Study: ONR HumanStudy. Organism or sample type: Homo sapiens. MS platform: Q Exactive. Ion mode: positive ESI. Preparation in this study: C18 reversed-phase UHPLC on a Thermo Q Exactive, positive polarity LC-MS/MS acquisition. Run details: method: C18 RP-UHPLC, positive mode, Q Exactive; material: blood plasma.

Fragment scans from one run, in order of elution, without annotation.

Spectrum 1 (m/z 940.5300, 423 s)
(67.0552;45)
(85.1021;43)
(86.0973;471)
(95.0862;42)
(109.1021;43)
(146.9818;999)
(184.0750;62)
(621.4962;113)

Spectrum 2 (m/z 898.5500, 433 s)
(57.0706;41)
(67.0549;47)
(86.0964;559)
(95.0863;44)
(146.9818;999)
(184.0734;192)
(647.5132;93)

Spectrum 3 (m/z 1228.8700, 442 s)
(67.0551;50)
(86.0964;554)
(95.0861;50)
(146.9817;999)
(184.0762;216)
(243.7451;48)
(248.9924;41)
(561.2372;49)
(1184.9825;59)

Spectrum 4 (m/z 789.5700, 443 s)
(86.0964;219)
(124.9999;47)
(146.9817;143)
(184.0733;999)
(185.0769;166)
(186.0778;75)

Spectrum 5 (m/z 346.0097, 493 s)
(70.0657;118)
(97.8786;52)
(100.9258;66)
(112.1008;999)
(147.1741;67)
(156.8272;64)
(157.0071;82)
(172.0315;80)
(174.0100;60)
(217.0300;115)
(302.0243;400)
